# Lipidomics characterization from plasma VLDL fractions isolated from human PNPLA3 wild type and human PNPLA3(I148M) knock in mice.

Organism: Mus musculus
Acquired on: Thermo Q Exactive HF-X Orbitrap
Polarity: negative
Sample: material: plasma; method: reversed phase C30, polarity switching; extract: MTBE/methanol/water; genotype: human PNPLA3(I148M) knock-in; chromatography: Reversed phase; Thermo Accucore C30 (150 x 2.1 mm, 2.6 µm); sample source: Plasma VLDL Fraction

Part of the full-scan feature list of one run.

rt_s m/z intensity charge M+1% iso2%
886 249.0069 3.3e5 - - -
886 350.8675 2.7e5 - - -
891 742.5411 4.9e5 1 42 -
894 348.8699 9.4e5 - - -
895 248.9648 1.0e6 - - -
896 248.8998 8.2e5 - - -
901 856.6091 1.1e6 1 53 15
902 774.5462 6.5e5 1 41 18
905 249.0407 2.8e5 - - -
906 346.8722 1.4e6 - - -
906 348.8699 9.7e5 - - -
906 248.9062 2.9e5 - - -
906 560.8764 2.8e5 - - -
910 248.9407 3.4e5 - - -
914 248.9035 6.4e5 - - -
920 776.5618 6.9e5 1 38 13
927 750.5457 4.1e5 1 54 -
928 248.9046 6.4e5 - - -
928 844.6090 3.2e5 1 45 -
935 249.0059 3.0e5 - - -
936 248.9408 3.1e5 - - -
937 829.6465 4.0e5 1 64 -
941 249.0493 6.5e5 - - -
942 248.8975 6.1e5 - - -
944 348.8698 9.6e5 1 9 18
944 249.0460 8.4e5 - - -
944 356.9014 4.4e5 - - -
944 806.5939 3.2e5 1 39 -
945 346.8722 1.4e6 - - -
945 752.5615 3.9e5 1 47 -
945 560.8766 3.6e5 - - -
946 803.6304 2.8e5 1 61 -
947 832.6095 1.5e6 1 47 17
951 855.6616 8.3e5 1 59 18
958 346.8723 1.4e6 - - -
958 248.9640 1.1e6 - - -
958 348.8700 9.9e5 - - -
958 560.8761 3.1e5 - - -
966 829.6460 3.2e5 1 63 24
967 249.0418 6.1e5 - - -
970 249.0018 2.9e5 - - -
973 248.9040 6.9e5 - - -
982 248.8977 7.0e5 - - -
992 248.9448 2.7e5 - - -
995 346.8722 1.3e6 - - -
995 348.8701 1.0e6 - - -
995 356.9014 3.8e5 - - -
995 249.0021 3.0e5 - - -
995 560.8764 2.9e5 - - -
997 249.0492 6.8e5 - - -
1001 310.9312 3.2e5 - - -
1004 346.8722 1.3e6 - - -
1004 348.8698 1.0e6 - - -
1004 356.9012 3.3e5 - - -
1009 804.5935 3.5e5 1 51 -
1015 498.7851 2.8e5 - - -
1017 348.8698 6.6e5 - - -
1017 248.8979 6.3e5 - - -
1017 356.9013 3.3e5 - - -
1018 346.8722 8.6e5 - - -
1018 925.6646 3.6e5 1 46 -
1018 857.6773 4.3e6 1 52 19
1018 248.9404 2.8e5 - - -
1019 248.9050 5.2e5 - - -
1022 248.9640 1.1e6 - - -
1022 249.0488 6.3e5 - - -
1023 248.9973 3.0e5 - - -
1024 356.9012 2.9e5 - - -
1026 713.6219 7.0e5 1 48 17
1026 781.6084 4.2e5 1 50 -
1027 780.5932 3.9e5 - - -
1028 854.6744 3.9e5 1 48 21
1029 248.9016 8.2e5 - - -
1032 831.6618 2.0e6 1 60 15
1035 242.9436 6.0e5 - - -
1036 249.0454 8.2e5 - - -
1036 346.8722 6.6e5 - - -
1036 348.8698 4.5e5 - - -
1036 356.9014 2.7e5 - - -
1037 249.0494 7.1e5 - - -
1039 248.9408 3.1e5 - - -
1040 828.6590 4.0e5 1 53 -
1055 248.9406 3.0e5 - - -
1056 249.0491 6.6e5 - - -
1060 346.8722 7.8e5 - - -
1060 348.8700 6.4e5 - - -
1060 249.0422 5.9e5 - - -
1060 212.9106 3.3e5 - - -
1062 248.9045 5.6e5 - - -
1068 845.6771 4.5e5 1 66 24
1073 346.8720 5.6e5 - - -
1075 249.0423 6.1e5 - - -
1076 248.9614 3.5e6 - - -
1077 1011.8724 4.2e5 1 74 34
1077 249.0498 4.8e5 - - -
1078 692.6210 5.7e5 1 41 -
1078 760.6084 3.0e5 1 47 -
1079 248.9052 5.6e5 - - -
1082 249.0462 8.4e5 - - -
1084 346.8722 7.8e5 - - -
1084 348.8699 6.1e5 - - -
1085 248.8978 6.5e5 - - -
1088 226.9657 3.3e5 - - -
1089 666.6051 4.9e5 1 50 -
1089 734.5931 2.8e5 - - -
1094 346.8721 6.9e5 - - -
1094 348.8698 4.8e5 - - -
1095 249.0061 3.3e5 - - -
1098 495.4790 2.8e5 - - -
1099 859.6928 1.0e6 1 58 21
1102 249.0416 5.4e5 - - -
1107 1011.8731 8.8e5 1 62 24
1108 248.9046 6.0e5 - - -
1110 346.8722 7.4e5 - - -
1110 348.8699 6.0e5 1 11 -
1113 248.9448 2.9e5 - - -
1116 248.9018 8.3e5 - - -
1121 212.9105 3.9e5 - - -
1127 249.0499 4.7e5 - - -
1127 346.8722 4.6e5 - - -
1131 249.0062 2.7e5 - - -
1144 694.6372 6.5e5 1 52 -
1148 346.8723 4.0e5 - - -
1148 348.8698 3.5e5 - - -
1154 249.0506 2.8e5 - - -
1160 248.8973 6.4e5 - - -
1162 346.8722 3.3e5 - - -
1175 248.9009 7.9e5 - - -
1175 249.0064 2.7e5 - - -
1178 249.0496 5.8e5 - - -
1185 248.9058 3.1e5 - - -
1189 249.0439 7.7e5 - - -
1197 249.0064 3.0e5 - - -
1200 249.0414 5.8e5 - - -
1201 248.8965 4.8e5 - - -
1203 248.9448 2.9e5 - - -
1205 249.0467 7.5e5 - - -
1205 346.8722 3.6e5 - - -
1214 248.9002 8.0e5 - - -
1214 248.9411 2.7e5 - - -
1216 249.0490 6.2e5 - - -
1217 249.0420 6.9e5 - - -
1222 248.9052 5.5e5 - - -
1222 248.9451 3.2e5 - - -
1222 249.0058 3.2e5 - - -
1241 249.0060 3.6e5 - - -
1247 248.8997 8.9e5 - - -
1250 518.9162 3.0e5 - - -
1251 248.9409 3.0e5 - - -
1256 249.0493 5.3e5 - - -
1261 230.0473 6.3e5 - - -
1269 248.8969 6.0e5 - - -
1270 253.1449 3.0e5 - - -
1272 248.9494 2.8e5 - - -
1273 502.9035 3.2e5 - - -
1273 353.9549 3.1e5 - - -
1273 306.9194 2.8e5 - - -
1274 249.0019 3.0e5 - - -
1274 248.9402 3.0e5 - - -
1274 516.9190 2.8e5 - - -
1275 520.9110 1.9e6 1 11 -
1275 249.0062 3.6e5 - - -
1278 249.0457 8.8e5 - - -
1278 504.9006 3.4e5 - - -
1280 249.0424 6.6e5 - - -
1284 248.9060 3.1e5 - - -
1284 813.5989 2.9e5 - - -
1287 249.0420 5.7e5 - - -
1287 248.9431 2.9e5 - - -
1291 248.8966 4.5e5 - - -
1294 248.9447 3.3e5 - - -
1295 249.0491 6.6e5 - - -
1298 248.9009 9.1e5 - - -
1298 249.0059 3.2e5 - - -
1299 552.8771 2.9e5 - - -
1300 248.9407 3.6e5 - - -
1302 584.5335 3.7e5 - - -
1303 248.9056 4.7e5 - - -
1304 611.5617 6.4e5 - - -
1305 248.8981 8.0e5 - - -
1311 248.9439 3.1e5 - - -
1313 426.9683 4.2e6 1 9 -
1317 312.0429 2.2e6 1 9 -
1317 226.9785 8.5e5 - - -
1317 452.9234 8.4e5 - - -
1317 247.1053 7.2e5 - - -
1317 357.0649 5.4e5 - - -
1317 244.1136 4.2e5 - - -
1317 244.0554 3.8e5 - - -
1317 330.1122 3.8e5 1 32 -
1317 353.9550 3.4e5 - - -
1317 249.0032 3.3e5 - - -
1317 374.9071 2.9e5 - - -
1317 621.6201 2.8e5 1 50 -
1317 212.9877 2.7e5 - - -
1317 316.9482 1.4e6 - - -
1317 249.9638 1.3e6 1 23 -
1317 383.0802 1.3e6 1 12 -
1317 249.0455 1.0e6 - - -
1317 331.9730 4.5e5 - - -
1317 267.0681 4.4e5 - - -
1317 306.9194 4.1e5 - - -
1317 272.0507 3.8e5 - - -
1317 1027.8674 3.1e5 - - -
1319 248.8969 7.1e5 - - -
1320 248.9421 3.5e5 - - -
1320 640.5959 3.3e5 - - -
1323 426.9683 4.3e6 1 10 -
1326 248.9044 7.1e5 - - -
1326 248.9971 3.4e5 - - -
1329 249.0071 2.9e5 - - -
1333 249.0018 3.2e5 - - -
1336 770.9619 3.6e5 - - -
1337 249.0490 7.6e5 - - -
1337 701.5852 2.8e5 - - -
1338 249.9638 1.4e6 1 20 -
1338 265.0713 1.4e6 1 8 -
1338 306.1060 1.1e6 1 9 -
1338 248.9006 8.9e5 - - -
1338 635.6360 3.6e5 1 42 -
1338 495.4792 3.6e5 1 34 -
1338 374.9071 3.1e5 - - -
1338 280.0902 3.0e5 - - -
1339 384.9358 3.7e6 1 8 -
1339 745.6120 2.2e6 1 55 16
1339 729.6170 1.8e6 1 51 16
1339 316.9482 1.3e6 - - -
1339 452.9234 8.0e5 - - -
1339 263.9855 5.5e5 - - -
1339 331.9730 5.4e5 - - -
1339 353.9551 5.2e5 - - -
1339 306.9194 4.7e5 - - -
1339 442.8947 2.9e5 - - -
1339 621.6201 2.8e5 1 50 -
1339 204.9701 2.7e5 - - -
1340 725.6431 5.3e5 - - -
1340 439.4161 4.1e5 - - -
1340 735.5829 2.7e5 1 63 46
1340 249.0418 6.3e5 - - -
1341 280.9399 2.5e6 - - -
1341 249.0040 3.6e5 - - -
1342 248.9045 7.6e5 - - -
1345 426.9683 4.7e6 1 9 -
1346 248.9850 1.4e6 - - -
1348 248.9495 2.9e5 - - -
1350 688.9584 3.4e5 - - -
1353 695.6563 3.4e5 - - -
1353 248.9399 2.8e5 - - -
1355 543.0273 3.0e5 - - -
1356 612.5644 2.8e5 - - -
1359 813.5990 2.9e5 - - -
1361 557.8343 5.6e5 - - -
1362 541.4833 3.1e5 - - -
1363 248.8977 8.2e5 - - -
1364 523.5102 2.8e5 - - -
1364 649.6520 2.8e5 - - -
1364 248.9620 2.2e7 - - -
1364 243.1101 4.3e6 - - -
1364 229.0942 1.7e6 1 10 -
1364 371.1189 6.9e5 - - -
1364 411.3851 3.0e5 - - -
1364 355.0876 2.9e5 - - -
1365 265.0713 1.4e6 1 12 32
1365 452.9235 9.2e5 - - -
1365 343.1240 4.8e5 - - -
1365 299.0977 4.4e5 - - -
1365 372.1137 3.9e5 - - -
1365 369.1030 3.2e5 - - -
1365 509.4943 3.1e5 1 30 -
1365 399.9603 2.9e5 - - -
1365 442.8949 2.7e5 - - -
1366 357.1034 2.7e7 1 12 2
1366 315.0927 5.9e6 1 11 3
1366 279.0868 3.0e6 1 9 32
1366 286.0660 3.0e6 1 7 -
1366 316.9482 2.6e6 1 7 -
1366 289.1157 2.0e6 - - -
1366 343.0875 2.0e6 - - -
1366 263.9854 7.7e5 - - -
1366 251.0916 7.1e5 - - -
1366 331.9730 7.1e5 - - -
1366 306.9194 6.0e5 - - -
1366 353.9550 6.0e5 - - -
1366 330.1124 5.5e5 1 29 -
1366 374.9071 4.2e5 - - -
1366 244.0555 4.1e5 - - -
1366 242.9436 4.1e5 - - -
1366 588.8990 3.7e5 - - -
1366 238.9318 3.3e5 - - -
1366 367.9071 3.1e5 - - -
1366 346.9975 3.1e5 - - -
1366 212.9876 2.8e5 - - -
1366 310.9314 2.7e5 - - -
1367 249.9638 1.3e6 1 21 -
1367 275.1001 1.0e6 1 13 -
1367 467.4477 3.6e5 2 82 -
1367 425.4006 3.0e5 - - -
1368 481.4634 4.6e5 1 29 -
1368 453.4319 4.1e5 - - -
1370 293.1763 6.2e5 - - -
1370 584.5335 3.7e5 1 26 -
1371 249.0063 3.7e5 - - -
1371 485.4206 3.0e5 - - -
1371 222.9692 2.7e5 - - -
1377 426.9683 4.4e6 - - -
1377 248.9430 3.4e5 - - -
1380 249.0489 7.2e5 - - -
1380 427.9717 3.9e5 - - -
1384 249.0412 4.8e5 - - -
1388 249.0057 3.4e5 - - -
1388 667.6248 3.9e5 1 58 -
1389 248.9450 3.1e5 - - -
1391 248.9050 5.2e5 - - -
1392 639.5933 5.0e5 - - -
1398 249.0420 6.2e5 - - -
1402 248.9410 3.1e5 - - -
1403 249.0455 8.6e5 - - -
1409 249.0019 2.9e5 - - -
1411 723.6873 2.9e5 - - -
1415 249.0064 2.9e5 - - -
1423 583.5303 7.4e5 - - -
1423 248.8979 7.0e5 - - -
1423 513.4518 3.5e5 - - -
1423 248.9430 3.2e5 - - -
1424 499.4361 8.7e5 - - -
1428 248.9014 8.8e5 - - -
1430 249.0482 8.6e5 - - -
1433 695.6561 3.4e5 - - -
1434 249.0021 2.9e5 - - -
1438 248.9044 6.5e5 - - -
1442 249.0443 8.4e5 - - -
1443 248.9448 3.1e5 - - -
1452 500.4394 4.0e5 - - -
1453 249.0492 8.0e5 - - -
1455 249.0063 3.1e5 - - -
1462 248.9972 3.0e5 - - -
1463 248.9403 3.4e5 - - -
1467 556.5017 4.2e5 - - -
1468 249.0422 7.1e5 - - -
1470 249.0020 3.2e5 - - -
1472 527.4673 1.3e6 - - -
1480 249.0059 3.4e5 - - -
1485 813.5990 3.5e5 - - -
1485 230.9862 3.2e5 - - -
1488 555.4987 1.0e6 - - -
1491 248.8973 6.9e5 - - -
1492 229.0441 8.4e6 1 8 -
1492 543.0273 3.4e5 - - -
1494 280.9830 5.3e5 - - -
1494 248.9436 3.5e5 - - -
1495 248.9007 9.1e5 - - -
1496 248.9495 2.9e5 - - -
1498 248.9047 6.3e5 - - -
1499 528.4703 5.6e5 - - -
1499 294.9824 3.0e5 - - -
1503 248.9973 2.8e5 - - -
1506 248.8967 5.0e5 - - -
1507 249.0453 8.4e5 - - -
1511 248.9493 3.1e5 - - -
1512 249.0422 7.3e5 - - -
1512 249.0020 2.9e5 - - -
1519 251.0916 5.8e5 - - -
1520 231.1099 4.0e5 - - -
1520 287.0990 3.2e5 - - -
1520 329.1083 8.9e6 1 11 2
1520 215.1148 4.3e6 1 9 -
1520 261.1207 3.1e6 1 10 -
1520 452.9234 7.6e5 1 10 -
1520 299.0977 6.6e5 - - -
1520 367.1353 6.1e5 - - -
1520 201.0989 3.9e5 - - -
1521 316.9482 2.3e6 1 7 -
1521 427.1563 8.4e5 1 15 -
1521 588.8989 5.2e5 - - -
1521 313.1633 4.5e5 - - -
1521 375.1642 3.2e5 - - -
1521 415.1569 3.1e5 - - -
1521 656.8864 2.8e5 - - -
1522 457.1671 8.3e5 1 18 -
1522 343.1740 7.8e5 - - -
1522 389.1797 5.8e5 - - -
1522 359.1691 3.9e5 - - -
1522 249.0415 3.8e5 - - -
1522 378.9188 3.7e5 - - -
1522 386.1300 3.2e5 - - -
1522 443.1516 2.8e5 - - -
1523 294.9537 7.5e5 1 17 13
1523 299.9194 6.2e5 - - -
1523 310.9314 5.6e5 - - -
1523 362.9416 5.0e5 1 21 11
1523 227.0284 4.6e5 - - -
1523 371.9013 3.4e5 - - -
1523 367.9070 3.3e5 - - -
1524 226.9659 1.4e6 1 13 14
1524 242.9437 8.9e5 - - -
1524 362.8760 5.0e5 1 27 -
1525 254.9912 5.5e5 - - -
1526 231.9316 2.6e6 - - -
1526 225.8971 5.7e5 - - -
1526 233.9307 4.6e5 - - -
